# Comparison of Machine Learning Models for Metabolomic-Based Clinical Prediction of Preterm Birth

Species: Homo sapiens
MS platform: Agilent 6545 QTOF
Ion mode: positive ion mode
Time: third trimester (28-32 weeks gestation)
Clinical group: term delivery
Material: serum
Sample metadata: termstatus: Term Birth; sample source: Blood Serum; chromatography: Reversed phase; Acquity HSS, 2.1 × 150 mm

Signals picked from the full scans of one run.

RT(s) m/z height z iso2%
230 139.075 7.9e2 - -
230 98.096 7.4e2 - -
230 116.106 6.3e2 - -
230 178.083 2.6e3 - -
230 122.054 7.6e2 - -
230 156.102 6.5e2 - -
230 229.104 3.4e3 1 -
230 295.130 1.8e3 - -
230 197.128 1.3e3 - -
231 102.091 1.8e3 - -
231 248.128 1.6e3 - -
231 167.068 6.2e2 - -
231 243.083 9.4e2 - -
231 272.184 6.1e2 - -
231 272.126 5.7e2 - -
231 84.960 1.7e3 - -
231 111.080 1.3e3 - -
231 97.065 9.6e2 - -
231 484.259 8.1e2 - -
231 289.118 6.0e2 - -
232 181.083 4.6e3 1 -
232 505.300 1.9e3 1 -
232 229.140 6.4e2 - -
232 152.107 5.9e2 - -
232 118.065 5.7e2 - -
232 236.090 5.7e2 - -
232 294.133 4.3e3 - -
232 146.059 6.9e2 - -
232 291.130 6.8e2 - -
232 153.090 6.1e2 - -
232 132.003 3.5e3 - -
232 483.256 3.3e3 - -
232 168.018 7.0e2 - -
233 197.078 3.8e3 - -
233 185.115 7.4e2 - -
233 299.145 1.5e3 1 -
233 215.088 1.2e3 - -
233 524.282 1.0e3 1 -
233 307.128 2.2e3 - -
233 202.180 9.4e2 - -
233 104.008 6.9e2 - -
234 195.062 1.9e3 - -
234 138.091 2.7e3 - -
234 171.065 2.7e3 1 -
234 236.115 8.9e2 - -
235 158.003 1.2e3 - -
235 215.027 7.9e2 - -
235 346.221 5.8e2 - -
235 240.158 1.6e3 - -
235 529.292 1.6e3 - -
235 104.536 1.1e3 - -
235 134.546 8.3e2 - -
235 310.127 8.2e2 - -
235 273.063 7.8e2 - -
235 233.126 2.4e3 - -
235 330.177 1.6e3 1 -
235 269.147 1.1e3 - -
235 191.044 9.6e2 - -
236 243.119 1.6e3 - -
236 179.127 1.0e3 - -
236 208.094 8.2e2 - -
236 88.039 2.9e3 - -
236 478.250 1.8e3 1 -
237 147.041 3.5e3 1 -
237 521.295 8.2e2 - -
237 101.059 6.3e2 - -
237 289.124 1.9e3 - -
237 224.090 1.7e3 - -
237 191.029 1.5e3 - -
237 194.117 1.2e3 - -
237 172.097 6.2e2 - -
237 185.012 6.1e2 - -
237 256.116 6.8e2 - -
238 344.226 1.7e3 - -
238 206.012 1.6e3 - -
238 303.131 1.3e3 - -
238 255.170 9.5e2 - -
238 121.534 7.3e2 - -
238 182.115 7.1e2 - -
238 327.199 6.4e2 - -
238 101.020 3.3e3 - -
238 247.078 2.7e3 1 -
238 105.033 2.4e3 - -
238 80.507 1.1e3 - -
238 176.068 1.1e3 - -
238 345.177 9.9e2 1 -
238 148.562 7.7e2 - -
238 126.531 5.7e2 - -
238 170.081 1.9e3 - -
238 309.180 9.7e2 - -
238 320.124 8.0e2 - -
238 77.038 6.5e2 - -
239 404.213 3.2e3 1 -
239 202.048 3.0e3 1 -
239 124.076 1.6e3 - -
239 119.523 6.6e2 - -
239 343.030 6.2e2 - -
239 291.166 4.5e3 1 -
239 224.097 3.6e3 - -
239 203.028 1.2e3 - -
